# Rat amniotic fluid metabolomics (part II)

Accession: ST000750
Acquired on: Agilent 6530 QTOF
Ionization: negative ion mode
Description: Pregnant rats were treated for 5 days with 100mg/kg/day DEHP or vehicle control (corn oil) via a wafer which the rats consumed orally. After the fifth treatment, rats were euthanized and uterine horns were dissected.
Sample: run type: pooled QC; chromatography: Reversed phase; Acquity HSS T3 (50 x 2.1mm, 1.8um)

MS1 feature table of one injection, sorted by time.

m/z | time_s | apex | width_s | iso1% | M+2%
600.206 | 1327 | 4.7e3 | 4 | 37 | -
630.238 | 1327 | 2.4e3 | 4 | 34 | -
654.239 | 1327 | 2.2e3 | 3 | 35 | -
558.240 | 1327 | 1.3e3 | 3 | - | -
295.227 | 1327 | 1.3e3 | 4 | - | -
977.563 | 1327 | 1.2e3 | 3 | - | -
417.262 | 1327 | 1.2e3 | 3 | - | -
440.185 | 1327 | 9.9e2 | 5 | - | -
335.235 | 1327 | 5.0e3 | 5 | 18 | 33
995.611 | 1327 | 4.7e3 | 3 | 59 | 23
624.206 | 1327 | 4.0e3 | 3 | 42 | -
273.186 | 1327 | 2.5e3 | 3 | - | -
333.221 | 1327 | 1.5e3 | 7 | - | -
509.337 | 1327 | 1.1e3 | 4 | - | -
722.231 | 1327 | 9.7e2 | 4 | - | -
714.259 | 1327 | 9.4e2 | 4 | - | -
428.185 | 1327 | 9.2e2 | 4 | - | -
102.935 | 1328 | 2.2e3 | 5 | - | -
443.246 | 1328 | 2.2e3 | 4 | - | -
582.242 | 1328 | 1.7e3 | 3 | - | -
794.590 | 1328 | 1.5e3 | 3 | 56 | -
627.279 | 1328 | 1.2e3 | 3 | - | -
728.245 | 1328 | 1.2e3 | 5 | 58 | 28
688.254 | 1328 | 9.6e2 | 5 | - | -
670.287 | 1328 | 2.6e3 | 4 | 45 | -
676.301 | 1328 | 1.8e3 | 3 | 36 | -
738.270 | 1328 | 1.5e3 | 4 | - | -
370.243 | 1328 | 1.2e3 | 7 | - | -
155.004 | 1328 | 1.1e3 | 5 | - | -
413.253 | 1328 | 9.8e2 | 8 | - | -
160.842 | 1329 | 1.7e3 | 8 | - | -
445.252 | 1329 | 1.4e3 | 5 | - | -
357.214 | 1329 | 9.4e2 | 5 | - | -
552.331 | 1329 | 3.6e3 | 3 | - | -
162.839 | 1329 | 1.5e3 | 9 | - | -
213.186 | 1330 | 1.7e3 | 3 | - | -
257.211 | 1330 | 1.3e3 | 4 | - | -
591.347 | 1331 | 1.4e3 | 4 | - | -
347.261 | 1331 | 1.2e3 | 3 | - | -
440.889 | 1331 | 1.0e3 | 7 | - | -
309.174 | 1332 | 3.7e3 | 21 | 20 | -
102.947 | 1332 | 3.0e3 | 5 | - | -
310.930 | 1332 | 2.5e3 | 6 | - | -
502.291 | 1332 | 1.9e3 | 3 | - | -
372.901 | 1332 | 1.4e3 | 6 | - | -
166.923 | 1332 | 1.2e3 | 8 | - | -
184.912 | 1332 | 1.1e3 | 6 | - | -
508.877 | 1332 | 9.8e2 | 4 | - | -
238.930 | 1332 | 9.7e2 | 14 | - | -
164.926 | 1332 | 3.8e3 | 8 | - | -
205.841 | 1332 | 1.7e3 | 7 | - | -
378.918 | 1332 | 1.6e3 | 7 | - | -
232.916 | 1332 | 1.5e3 | 6 | - | -
224.063 | 1332 | 1.5e3 | 12 | - | -
162.933 | 1332 | 1.0e3 | 8 | - | -
300.900 | 1332 | 9.2e2 | 3 | - | -
246.887 | 1332 | 9.0e2 | 7 | - | -
101.024 | 1333 | 2.4e3 | 12 | - | -
304.913 | 1333 | 2.3e3 | 7 | - | -
198.931 | 1333 | 1.7e3 | 7 | - | -
190.927 | 1333 | 1.0e3 | 18 | - | -
275.169 | 1333 | 9.7e2 | 6 | - | -
117.929 | 1333 | 3.2e3 | 103 | - | -
953.537 | 1333 | 1.9e3 | 7 | - | -
201.888 | 1333 | 1.5e3 | 8 | - | -
260.906 | 1333 | 1.2e3 | 9 | - | -
233.862 | 1333 | 1.1e3 | 7 | - | -
446.905 | 1333 | 9.9e2 | 5 | - | -
148.934 | 1333 | 9.3e2 | 4 | - | -
492.114 | 1333 | 9.1e2 | 8 | - | -
269.838 | 1333 | 9.1e2 | 3 | - | -
494.105 | 1334 | 1.0e3 | 6 | - | -
361.203 | 1334 | 1.9e3 | 7 | - | -
738.277 | 1335 | 4.7e3 | 5 | 35 | 13
159.946 | 1335 | 2.6e3 | 6 | - | -
806.264 | 1335 | 2.5e3 | 6 | 40 | -
660.260 | 1335 | 2.4e3 | 6 | - | -
600.287 | 1335 | 2.3e3 | 5 | - | -
744.293 | 1335 | 2.1e3 | 5 | 32 | -
666.277 | 1335 | 2.1e3 | 5 | - | -
694.267 | 1335 | 1.5e3 | 4 | 40 | -
728.247 | 1335 | 1.5e3 | 5 | 41 | 52
710.248 | 1335 | 1.1e3 | 4 | - | -
640.254 | 1335 | 1.1e3 | 3 | 44 | -
734.260 | 1335 | 1.1e3 | 6 | - | -
115.956 | 1335 | 2.4e3 | 7 | - | -
542.544 | 1335 | 1.3e3 | 3 | - | -
537.087 | 1335 | 1.2e3 | 3 | - | -
407.280 | 1335 | 9.6e2 | 6 | - | -
688.262 | 1336 | 1.8e3 | 6 | 44 | 51
225.062 | 1336 | 1.3e3 | 8 | - | -
680.244 | 1336 | 1.2e3 | 5 | - | -
85.947 | 1336 | 1.2e3 | 3 | - | -
339.220 | 1336 | 1.1e3 | 3 | - | -
520.267 | 1336 | 2.6e3 | 3 | - | -
179.056 | 1336 | 1.9e3 | 5 | - | -
556.317 | 1337 | 4.5e3 | 3 | - | -
599.296 | 1337 | 2.0e3 | 5 | - | -
973.626 | 1337 | 1.7e3 | 3 | - | -
295.227 | 1337 | 1.7e3 | 4 | - | -
